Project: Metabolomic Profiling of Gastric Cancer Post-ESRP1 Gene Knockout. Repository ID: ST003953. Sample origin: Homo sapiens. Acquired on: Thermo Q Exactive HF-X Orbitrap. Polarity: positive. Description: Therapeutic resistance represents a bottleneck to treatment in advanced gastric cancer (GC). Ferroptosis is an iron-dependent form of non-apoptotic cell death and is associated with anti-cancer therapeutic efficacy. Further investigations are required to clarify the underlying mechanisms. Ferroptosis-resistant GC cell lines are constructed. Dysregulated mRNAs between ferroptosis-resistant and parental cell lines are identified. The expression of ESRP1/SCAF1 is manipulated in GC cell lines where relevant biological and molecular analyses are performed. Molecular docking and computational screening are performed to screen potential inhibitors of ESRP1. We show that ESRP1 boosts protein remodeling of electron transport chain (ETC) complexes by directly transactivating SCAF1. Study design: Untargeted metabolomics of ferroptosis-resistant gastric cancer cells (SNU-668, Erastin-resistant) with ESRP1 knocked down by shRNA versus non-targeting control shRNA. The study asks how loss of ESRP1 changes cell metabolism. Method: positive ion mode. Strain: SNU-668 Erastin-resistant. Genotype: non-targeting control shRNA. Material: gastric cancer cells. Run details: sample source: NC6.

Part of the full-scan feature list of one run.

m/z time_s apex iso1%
88.0761 170 6.7e6 -
163.0387 170 5.0e6 -
525.2912 170 2.3e6 -
448.4890 170 1.2e6 -
525.6253 170 9.2e5 -
83.0388 171 5.0e6 -
249.1568 171 3.9e6 -
393.9694 171 2.1e6 -
394.2200 171 1.5e6 -
98.9845 171 9.5e5 -
79.0183 171 9.2e5 -
300.2008 171 8.8e5 -
100.0246 171 7.0e6 -
141.9584 171 1.9e6 -
109.1014 171 1.7e6 -
318.1652 171 1.0e6 -
283.1744 171 1.0e6 -
158.0963 171 9.8e5 -
400.2177 171 8.6e5 -
114.1149 171 7.1e5 -
103.1120 172 8.4e6 -
180.1016 172 5.6e6 12
447.9877 172 2.8e6 -
480.7761 172 2.4e6 49
597.6502 172 1.5e6 -
272.2325 172 1.1e6 -
84.9601 172 1.0e6 -
223.0632 172 9.0e5 -
113.9638 172 1.6e6 -
130.1590 172 1.3e6 -
246.1695 173 5.6e6 15
596.9817 173 3.0e6 77
448.2385 173 2.9e6 -
231.1699 173 2.0e6 -
200.0977 173 1.8e6 -
390.1860 173 1.6e6 -
194.1173 173 1.2e6 -
355.1696 173 9.5e5 -
114.0866 173 8.4e5 -
473.2649 173 4.5e6 58
